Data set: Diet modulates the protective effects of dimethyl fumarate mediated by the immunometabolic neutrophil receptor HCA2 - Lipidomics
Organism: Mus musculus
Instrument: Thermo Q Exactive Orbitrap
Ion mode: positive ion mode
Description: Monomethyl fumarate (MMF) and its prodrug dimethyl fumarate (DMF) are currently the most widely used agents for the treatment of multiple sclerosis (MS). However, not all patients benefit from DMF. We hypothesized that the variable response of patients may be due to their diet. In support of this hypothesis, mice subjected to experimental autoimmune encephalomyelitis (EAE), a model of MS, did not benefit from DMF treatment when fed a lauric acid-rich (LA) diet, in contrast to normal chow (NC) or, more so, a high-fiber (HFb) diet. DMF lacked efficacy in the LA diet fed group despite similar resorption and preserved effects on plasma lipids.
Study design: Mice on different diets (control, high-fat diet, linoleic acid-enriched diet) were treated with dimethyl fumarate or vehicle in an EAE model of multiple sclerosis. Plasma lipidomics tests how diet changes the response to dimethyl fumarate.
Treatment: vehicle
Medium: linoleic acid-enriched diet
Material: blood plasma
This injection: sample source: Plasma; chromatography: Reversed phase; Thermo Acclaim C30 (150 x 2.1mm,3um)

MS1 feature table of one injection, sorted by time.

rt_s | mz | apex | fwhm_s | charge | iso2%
212 | 566.378 | 1.5e6 | 11 | - | -
212 | 586.323 | 1.4e6 | 11 | - | -
212 | 760.457 | 1.3e6 | 14 | - | -
212 | 1238.724 | 1.1e6 | 17 | 1 | -
212 | 598.382 | 1.0e6 | 11 | - | -
212 | 610.396 | 1.0e6 | 20 | - | -
212 | 1282.748 | 8.0e5 | 14 | - | -
215 | 818.025 | 4.0e6 | 17 | 2 | -
215 | 840.039 | 3.5e6 | 16 | 2 | -
215 | 571.712 | 2.2e6 | 17 | 3 | -
215 | 1163.534 | 1.7e6 | 17 | 1 | -
215 | 309.276 | 1.6e6 | 32 | - | -
215 | 445.265 | 1.4e6 | 14 | - | -
215 | 1159.499 | 1.3e6 | 14 | - | -
215 | 770.007 | 1.2e6 | 11 | - | -
215 | 828.598 | 7.6e5 | 14 | - | -
215 | 747.492 | 7.0e5 | 14 | - | -
215 | 548.309 | 6.8e5 | 17 | - | -
218 | 532.334 | 8.1e6 | 14 | 1 | -
218 | 796.012 | 3.8e6 | 17 | 1 | -
218 | 773.999 | 2.8e6 | 14 | 2 | -
218 | 473.261 | 1.8e6 | 17 | 1 | -
218 | 1097.521 | 1.5e6 | 11 | 1 | -
218 | 632.167 | 1.0e6 | 21 | - | -
218 | 1111.501 | 9.7e5 | 14 | - | -
218 | 438.295 | 8.7e5 | 11 | - | -
218 | 557.037 | 8.3e5 | 14 | 3 | -
220 | 760.500 | 8.5e6 | 17 | 2 | -
220 | 676.230 | 7.8e6 | 19 | 1 | 11
220 | 614.177 | 4.6e6 | 19 | 1 | -
220 | 738.488 | 4.6e6 | 15 | 2 | -
220 | 1231.339 | 2.5e6 | 11 | 1 | 36
220 | 1125.518 | 2.5e6 | 11 | 1 | -
220 | 657.199 | 2.3e6 | 17 | 1 | -
220 | 751.987 | 1.6e6 | 17 | 2 | -
220 | 684.160 | 1.3e6 | 15 | 1 | -
220 | 1150.671 | 1.1e6 | 17 | - | -
220 | 492.341 | 1.0e6 | 14 | - | -
224 | 583.320 | 3.4e6 | 9 | - | -
224 | 530.355 | 3.3e6 | 15 | 1 | -
224 | 716.474 | 2.7e6 | 15 | 2 | -
224 | 558.349 | 2.4e6 | 14 | 1 | -
224 | 694.461 | 1.3e6 | 19 | 2 | -
224 | 656.165 | 1.2e6 | 15 | - | -
224 | 730.475 | 1.1e6 | 14 | - | -
224 | 1247.334 | 9.5e5 | 17 | - | -
224 | 698.211 | 8.4e5 | 11 | - | -
224 | 1249.339 | 5.7e5 | 11 | - | -
226 | 536.368 | 1.3e7 | 14 | 1 | -
226 | 554.172 | 6.6e6 | 8 | 1 | -
226 | 371.099 | 6.4e6 | 8 | - | -
226 | 355.067 | 3.2e6 | 10 | - | -
226 | 601.331 | 2.6e6 | 11 | - | -
226 | 623.313 | 1.6e6 | 15 | - | -
230 | 428.371 | 3.3e6 | 10 | - | -
232 | 650.435 | 8.0e6 | 14 | 1 | -
232 | 1161.516 | 6.5e6 | 10 | - | -
232 | 596.365 | 3.6e6 | 10 | - | -
232 | 1068.699 | 1.1e6 | 10 | - | -
232 | 631.160 | 9.9e5 | 19 | - | -
234 | 562.323 | 1.3e7 | 11 | - | -
234 | 672.416 | 2.3e6 | 10 | - | -
236 | 1137.698 | 6.2e6 | 22 | - | -
236 | 808.531 | 2.7e6 | 20 | 2 | -
236 | 600.399 | 1.7e6 | 12 | - | -
239 | 1070.213 | 1.2e7 | 14 | 1 | -
239 | 1045.712 | 2.3e6 | 16 | - | -
239 | 1103.704 | 2.0e6 | 16 | 2 | -
240 | 1331.392 | 1.3e7 | 10 | 2 | -
240 | 1593.575 | 1.0e7 | 10 | 2 | -
240 | 1085.684 | 4.7e6 | 14 | 1 | 45
243 | 524.335 | 8.2e6 | 16 | - | -
243 | 1365.885 | 4.0e6 | 11 | - | -
243 | 341.303 | 2.2e6 | 23 | - | -
243 | 872.075 | 2.0e6 | 15 | - | -
246 | 1095.726 | 9.0e6 | 9 | 1 | -
246 | 1005.681 | 6.2e6 | 6 | - | -
246 | 1138.701 | 3.3e6 | 20 | - | -
246 | 1027.663 | 2.8e6 | 15 | - | -
246 | 808.030 | 2.7e6 | 22 | - | -
246 | 532.373 | 1.8e6 | 8 | - | -
248 | 572.365 | 9.5e6 | 21 | 1 | -
248 | 513.292 | 1.5e6 | 7 | - | -
248 | 828.599 | 1.2e6 | 6 | - | -
250 | 594.409 | 9.4e6 | 9 | 1 | -
250 | 614.337 | 2.5e6 | 9 | 1 | -
250 | 544.334 | 1.1e6 | 16 | - | -
250 | 805.535 | 8.6e5 | 6 | - | -
252 | 616.391 | 3.6e6 | 7 | - | -
252 | 518.319 | 8.2e5 | 8 | - | -
252 | 465.232 | 6.9e5 | 5 | - | -
252 | 696.522 | 5.0e5 | 7 | - | -
253 | 406.327 | 3.0e5 | 30 | - | -
253 | 700.449 | 2.9e5 | 5 | - | -
253 | 386.323 | 2.9e5 | 6 | - | -
253 | 704.482 | 2.8e5 | 8 | - | -
253 | 892.580 | 2.5e5 | 13 | - | -
253 | 639.443 | 2.2e5 | 8 | - | -
255 | 576.399 | 2.5e6 | 10 | 1 | -
255 | 598.381 | 7.0e5 | 6 | 1 | -
255 | 371.099 | 3.9e5 | 8 | - | -
255 | 355.068 | 3.3e5 | 7 | - | -
255 | 1040.190 | 2.4e5 | 7 | - | -
255 | 652.495 | 2.3e5 | 8 | - | -
255 | 340.391 | 2.3e5 | 6 | - | -
255 | 953.648 | 2.1e5 | 14 | - | -
256 | 628.191 | 4.2e6 | 7 | 1 | 43
256 | 585.268 | 1.3e6 | 8 | 1 | -
256 | 974.655 | 5.2e5 | 12 | 2 | -
256 | 607.249 | 3.5e5 | 7 | - | -
256 | 694.462 | 3.1e5 | 8 | 1 | -
256 | 1130.610 | 3.0e5 | 5 | - | -
256 | 542.319 | 2.8e5 | 13 | - | -
256 | 366.217 | 2.5e5 | 7 | - | -
256 | 714.483 | 2.5e5 | 10 | 3 | -
258 | 508.374 | 1.1e6 | 12 | 1 | -
258 | 299.137 | 3.8e5 | 8 | - | -
258 | 653.482 | 3.0e5 | 9 | - | -
258 | 480.379 | 2.8e5 | 12 | - | -
260 | 664.452 | 6.1e5 | 12 | 1 | 23
260 | 930.631 | 3.9e5 | 12 | 2 | -
260 | 440.290 | 3.7e5 | 9 | - | -
260 | 995.663 | 2.9e5 | 10 | 2 | -
260 | 732.477 | 2.7e5 | 12 | - | -
262 | 951.637 | 2.4e5 | 14 | 2 | -
262 | 908.618 | 2.2e5 | 14 | 2 | -
263 | 510.390 | 1.1e7 | 11 | 1 | 5
263 | 560.366 | 6.1e6 | 11 | 1 | 5
263 | 532.371 | 1.4e6 | 13 | 1 | -
263 | 501.293 | 1.4e6 | 11 | 1 | -
263 | 520.374 | 7.1e5 | 11 | 1 | -
263 | 473.298 | 6.0e5 | 9 | 1 | -
263 | 576.340 | 4.3e5 | 9 | 1 | -
263 | 707.503 | 3.5e5 | 11 | 1 | -
263 | 973.651 | 2.9e5 | 12 | 2 | -
265 | 602.415 | 2.2e6 | 11 | 1 | 9
265 | 536.405 | 9.8e5 | 11 | 1 | -
265 | 793.624 | 8.4e5 | 7 | 1 | -
265 | 466.327 | 7.2e5 | 11 | 1 | -
265 | 511.293 | 6.6e5 | 7 | - | -
265 | 489.311 | 5.8e5 | 9 | 1 | -
265 | 564.400 | 5.6e5 | 11 | 1 | -
265 | 431.382 | 4.9e5 | 9 | 1 | -
265 | 624.397 | 3.9e5 | 11 | 1 | -
265 | 424.280 | 3.9e5 | 11 | - | -
265 | 362.301 | 3.2e5 | 9 | - | -
265 | 510.291 | 2.9e5 | 9 | - | -
265 | 408.306 | 2.8e5 | 11 | - | -
265 | 929.626 | 2.2e5 | 11 | 2 | -
267 | 710.195 | 2.3e6 | 7 | 1 | 42
267 | 715.150 | 3.2e5 | 11 | - | -
267 | 266.171 | 2.4e5 | 7 | - | -
269 | 584.426 | 3.9e5 | 11 | 1 | -
269 | 637.489 | 2.9e5 | 9 | - | -
269 | 468.343 | 2.4e5 | 9 | - | -
271 | 678.468 | 3.0e6 | 12 | 1 | 10
271 | 700.450 | 5.5e5 | 11 | 1 | -
273 | 719.568 | 2.1e5 | 17 | 1 | -
274 | 672.463 | 1.2e6 | 13 | 1 | 9
274 | 650.482 | 3.5e5 | 10 | 1 | -
274 | 456.403 | 2.6e5 | 10 | 1 | -
274 | 568.190 | 2.2e5 | 8 | 1 | -
274 | 547.291 | 2.0e5 | 14 | 1 | -
276 | 635.473 | 4.5e5 | 16 | 1 | -
276 | 503.327 | 3.1e5 | 14 | 1 | -
279 | 554.415 | 2.3e5 | 6 | 1 | -
280 | 423.307 | 9.1e5 | 9 | 1 | -
282 | 698.474 | 1.1e6 | 9 | 1 | -
282 | 727.499 | 6.5e5 | 9 | - | -
282 | 705.518 | 5.2e5 | 9 | - | -
282 | 694.440 | 3.5e5 | 10 | 1 | -
282 | 742.438 | 2.7e5 | 7 | - | -
282 | 718.243 | 2.2e5 | 20 | - | -
283 | 546.352 | 4.3e6 | 13 | 1 | 6
283 | 720.456 | 1.5e6 | 9 | 1 | -
283 | 437.359 | 1.4e6 | 7 | 1 | -
283 | 544.337 | 1.0e6 | 13 | 1 | -
283 | 487.278 | 1.0e6 | 13 | 1 | -
283 | 656.469 | 8.8e5 | 7 | - | -
283 | 459.341 | 8.4e5 | 9 | 1 | -
283 | 950.635 | 3.0e5 | 7 | 1 | -
283 | 459.247 | 2.7e5 | 10 | - | -
283 | 485.263 | 2.6e5 | 9 | - | -
283 | 818.588 | 2.2e5 | 18 | - | -
283 | 562.326 | 2.2e5 | 10 | - | -
286 | 1205.698 | 6.0e5 | 14 | 1 | -
286 | 1227.680 | 5.7e5 | 7 | 1 | -
288 | 600.398 | 5.9e6 | 8 | 1 | -
288 | 518.320 | 9.7e5 | 11 | 1 | -
288 | 590.357 | 9.0e5 | 10 | 1 | -
288 | 790.557 | 7.6e5 | 13 | 1 | -
288 | 541.325 | 5.9e5 | 12 | - | -
288 | 542.320 | 4.9e5 | 13 | - | -
288 | 812.540 | 4.7e5 | 15 | 1 | -
288 | 838.558 | 3.8e5 | 11 | 1 | -
288 | 657.435 | 3.4e5 | 7 | - | -
288 | 862.343 | 2.7e5 | 43 | - | -
288 | 725.517 | 2.6e5 | 14 | - | -
288 | 780.549 | 2.5e5 | 11 | - | -
288 | 884.766 | 2.3e5 | 21 | - | -
288 | 893.371 | 2.3e5 | 33 | - | -
288 | 816.572 | 2.3e5 | 11 | 1 | -
288 | 910.980 | 2.3e5 | 20 | - | -
288 | 857.951 | 2.0e5 | 39 | - | -
289 | 641.461 | 1.1e7 | 10 | 1 | 10
289 | 578.416 | 8.8e6 | 12 | 1 | 7
289 | 619.479 | 7.5e6 | 10 | 1 | 7
289 | 515.310 | 2.6e6 | 10 | 1 | -
289 | 585.351 | 1.2e6 | 7 | 1 | -
289 | 660.398 | 1.0e6 | 7 | 1 | -
289 | 582.388 | 8.5e5 | 10 | - | -
289 | 642.371 | 5.8e5 | 10 | - | -
289 | 534.390 | 5.7e5 | 7 | - | -
289 | 709.449 | 3.4e5 | 12 | - | -
289 | 810.524 | 2.9e5 | 15 | 1 | -
289 | 389.971 | 2.9e5 | 47 | - | -
289 | 985.624 | 2.7e5 | 26 | - | -
289 | 920.188 | 2.1e5 | 9 | - | -
289 | 975.615 | 2.1e5 | 16 | - | -
289 | 848.941 | 2.1e5 | 15 | - | -
289 | 837.545 | 2.0e5 | 31 | - | -
292 | 712.412 | 1.2e6 | 9 | 1 | -
292 | 702.212 | 6.8e5 | 7 | 1 | 35
292 | 413.265 | 4.5e5 | 11 | - | -
292 | 853.336 | 2.3e5 | 20 | - | -
293 | 667.476 | 1.4e6 | 11 | 1 | -
293 | 379.280 | 3.1e5 | 7 | - | -
293 | 979.372 | 2.6e5 | 30 | - | -
293 | 622.389 | 2.2e5 | 9 | - | -
293 | 849.145 | 2.2e5 | 35 | - | -
293 | 854.139 | 2.2e5 | 31 | - | -
295 | 844.732 | 2.5e5 | 36 | - | -
295 | 884.567 | 2.1e5 | 50 | - | -
296 | 393.296 | 1.9e6 | 9 | 1 | -
296 | 832.722 | 2.2e5 | 16 | - | -
299 | 1338.710 | 8.2e5 | 9 | 1 | 32
299 | 844.933 | 2.5e5 | 37 | - | -
299 | 871.348 | 2.3e5 | 20 | - | -
299 | 853.938 | 2.2e5 | 40 | - | -
299 | 984.631 | 2.0e5 | 49 | - | -
300 | 645.494 | 4.9e6 | 14 | 1 | 8
300 | 1316.728 | 2.1e6 | 9 | 1 | 28
300 | 1333.755 | 5.6e5 | 9 | 1 | -
300 | 788.542 | 4.5e5 | 24 | 1 | -
300 | 1034.658 | 2.8e5 | 40 | - | -
300 | 809.912 | 2.8e5 | 15 | - | -
300 | 1023.652 | 2.6e5 | 46 | - | -
300 | 818.316 | 2.6e5 | 26 | - | -
300 | 827.323 | 2.5e5 | 41 | - | -
300 | 856.283 | 2.4e5 | 8 | 1 | -
300 | 810.112 | 2.1e5 | 13 | - | -
300 | 1012.392 | 2.1e5 | 18 | - | -
302 | 369.350 | 3.4e6 | 8 | 1 | -
302 | 999.573 | 3.1e6 | 11 | 1 | 27
302 | 604.431 | 2.0e6 | 10 | 1 | -
302 | 473.316 | 2.0e6 | 8 | 1 | -
302 | 616.175 | 1.4e6 | 11 | 1 | -
302 | 1006.659 | 1.4e6 | 8 | 1 | -
302 | 552.308 | 1.3e6 | 11 | 1 | -
302 | 368.423 | 1.2e6 | 8 | 1 | -
302 | 1487.864 | 1.0e6 | 8 | 1 | 54
302 | 648.458 | 8.8e5 | 11 | 1 | -
302 | 631.162 | 7.9e5 | 11 | 1 | -
302 | 784.213 | 6.7e5 | 8 | 1 | -
302 | 994.619 | 4.7e5 | 8 | 1 | 47
302 | 700.232 | 4.5e5 | 11 | - | -
302 | 681.515 | 4.1e5 | 8 | - | -
302 | 495.298 | 3.9e5 | 8 | - | -
302 | 809.711 | 3.6e5 | 18 | - | -
302 | 946.608 | 3.6e5 | 71 | - | -
302 | 443.101 | 3.4e5 | 10 | - | -
302 | 814.557 | 3.3e5 | 14 | 1 | -
302 | 952.599 | 3.2e5 | 33 | - | -
302 | 835.927 | 3.2e5 | 36 | - | -
302 | 1046.419 | 3.1e5 | 44 | - | -
302 | 908.572 | 3.1e5 | 27 | - | -
302 | 827.120 | 2.9e5 | 18 | - | -
302 | 845.132 | 2.9e5 | 20 | - | -
302 | 915.576 | 2.8e5 | 21 | - | -
302 | 862.546 | 2.7e5 | 43 | - | -
302 | 853.739 | 2.7e5 | 32 | - | -
302 | 836.126 | 2.7e5 | 16 | - | -
302 | 893.570 | 2.7e5 | 43 | - | -
302 | 809.512 | 2.6e5 | 56 | - | -
302 | 801.107 | 2.5e5 | 40 | - | -
302 | 759.571 | 2.4e5 | 27 | - | -
302 | 968.367 | 2.3e5 | 30 | - | -
302 | 818.718 | 2.2e5 | 16 | - | -
302 | 854.554 | 2.1e5 | 67 | - | -
302 | 885.552 | 2.1e5 | 9 | - | -
302 | 1171.743 | 2.1e5 | 17 | - | -
302 | 930.838 | 2.0e5 | 26 | - | -
302 | 946.355 | 2.0e5 | 44 | - | -
302 | 840.340 | 2.0e5 | 38 | - | -
305 | 511.281 | 1.3e6 | 13 | 1 | -
305 | 1187.686 | 1.2e6 | 8 | 1 | 23
305 | 1067.561 | 7.7e5 | 11 | 1 | 29
305 | 722.532 | 5.5e5 | 29 | - | -
305 | 866.217 | 4.7e5 | 8 | 1 | -
305 | 968.620 | 3.5e5 | 70 | - | -
305 | 818.517 | 3.0e5 | 22 | - | -
305 | 1135.548 | 2.9e5 | 11 | - | -
305 | 800.706 | 2.3e5 | 45 | - | -
305 | 783.296 | 2.3e5 | 21 | - | -
305 | 791.901 | 2.2e5 | 47 | - | -
305 | 783.095 | 2.1e5 | 33 | - | -
305 | 800.907 | 2.1e5 | 55 | - | -
306 | 579.268 | 7.9e5 | 13 | 1 | -
306 | 647.256 | 6.0e5 | 15 | 1 | -
306 | 792.101 | 2.6e5 | 27 | - | -
306 | 1138.726 | 2.6e5 | 46 | - | -
306 | 715.244 | 2.1e5 | 13 | - | -
306 | 908.322 | 2.1e5 | 22 | 2 | -
309 | 765.485 | 2.0e5 | 26 | - | -
312 | 630.449 | 2.2e5 | 8 | - | -
313 | 633.496 | 1.6e6 | 10 | 1 | -
313 | 621.496 | 1.2e6 | 13 | 1 | -
313 | 655.478 | 4.7e5 | 11 | 1 | -
313 | 643.478 | 3.6e5 | 11 | - | -
313 | 875.556 | 3.5e5 | 45 | - | -
313 | 897.565 | 3.3e5 | 42 | - | -
313 | 1057.176 | 2.1e5 | 42 | - | -
313 | 1056.924 | 2.1e5 | 37 | 2 | -
313 | 886.561 | 2.1e5 | 36 | - | -
313 | 930.335 | 2.1e5 | 22 | - | -
315 | 934.640 | 6.5e6 | 7 | 1 | 20
315 | 939.595 | 5.3e6 | 9 | 1 | 24
315 | 955.569 | 5.3e6 | 9 | 1 | 24
315 | 665.522 | 6.2e5 | 9 | 1 | -
315 | 674.475 | 5.3e5 | 11 | 1 | -
315 | 990.633 | 3.2e5 | 56 | - | -
315 | 924.595 | 3.0e5 | 60 | - | -
315 | 1046.169 | 2.9e5 | 46 | - | -
315 | 919.329 | 2.8e5 | 24 | - | -
315 | 426.336 | 2.7e5 | 7 | - | -
315 | 871.550 | 2.6e5 | 37 | - | -
315 | 536.407 | 2.4e5 | 11 | - | -
315 | 897.317 | 2.2e5 | 24 | 2 | -
317 | 1002.393 | 4.3e5 | 49 | 2 | -
317 | 1058.434 | 3.2e5 | 22 | - | -
317 | 1034.911 | 2.6e5 | 47 | 2 | -
317 | 756.554 | 2.2e5 | 7 | - | -
319 | 554.334 | 6.0e5 | 13 | 1 | -
319 | 1012.648 | 2.7e5 | 59 | 2 | -
319 | 1057.679 | 2.5e5 | 56 | 2 | -
319 | 864.544 | 2.3e5 | 26 | - | -
319 | 1079.691 | 2.0e5 | 34 | 2 | -
321 | 566.418 | 1.3e6 | 12 | 1 | -
321 | 592.433 | 7.2e5 | 13 | 1 | -
321 | 990.885 | 4.9e5 | 44 | 2 | -
321 | 1012.898 | 3.9e5 | 47 | 2 | -
321 | 1046.926 | 3.9e5 | 29 | 2 | -
321 | 1035.163 | 3.7e5 | 41 | 2 | -
321 | 1047.177 | 3.7e5 | 26 | 2 | -
321 | 701.497 | 3.3e5 | 19 | - | -
321 | 877.074 | 3.0e5 | 58 | - | -
321 | 888.080 | 2.8e5 | 58 | - | -
321 | 1045.918 | 2.3e5 | 43 | - | -
321 | 858.552 | 2.0e5 | 56 | - | -
322 | 538.423 | 4.7e6 | 13 | 1 | 6
322 | 564.438 | 2.3e6 | 12 | 1 | -
322 | 774.564 | 1.6e6 | 13 | 1 | -
322 | 663.507 | 7.6e5 | 10 | 1 | -
322 | 1003.151 | 7.4e5 | 33 | - | -
322 | 560.405 | 6.3e5 | 13 | 1 | -
322 | 958.117 | 6.2e5 | 55 | - | -
322 | 969.375 | 5.8e5 | 52 | - | -
322 | 1013.655 | 5.7e5 | 44 | 2 | -
322 | 1002.143 | 5.4e5 | 46 | - | -
322 | 1035.919 | 5.0e5 | 39 | 2 | -
322 | 979.879 | 5.0e5 | 48 | 2 | -
322 | 947.362 | 5.0e5 | 52 | - | -
322 | 1024.156 | 4.0e5 | 55 | 2 | -
322 | 1023.905 | 3.7e5 | 45 | 2 | -
322 | 979.626 | 3.6e5 | 67 | 2 | -
322 | 586.420 | 3.4e5 | 10 | - | -
322 | 853.538 | 3.3e5 | 51 | - | -
322 | 1057.932 | 3.3e5 | 34 | - | -
322 | 843.803 | 2.9e5 | 21 | - | -
322 | 389.973 | 2.8e5 | 36 | - | -
322 | 827.523 | 2.7e5 | 41 | - | -
322 | 494.360 | 2.7e5 | 8 | - | -
322 | 832.546 | 2.3e5 | 28 | - | -
322 | 910.345 | 2.2e5 | 52 | - | -
325 | 1001.892 | 4.8e5 | 39 | - | -
325 | 1036.171 | 4.7e5 | 32 | 2 | -
325 | 1068.937 | 2.2e5 | 40 | - | -
327 | 1003.402 | 5.8e5 | 27 | - | -
327 | 969.124 | 5.8e5 | 49 | 2 | -
327 | 1025.667 | 3.2e5 | 26 | - | -
327 | 902.834 | 2.9e5 | 65 | - | -
329 | 451.339 | 3.8e6 | 10 | 1 | -
329 | 700.494 | 8.6e5 | 21 | - | -
329 | 991.137 | 5.6e5 | 46 | 2 | -
329 | 968.873 | 5.4e5 | 49 | - | -
329 | 924.846 | 4.0e5 | 46 | - | -
329 | 935.601 | 4.0e5 | 58 | - | -
329 | 855.061 | 3.9e5 | 53 | - | -
329 | 866.068 | 3.0e5 | 51 | - | -
329 | 411.346 | 3.0e5 | 8 | - | -
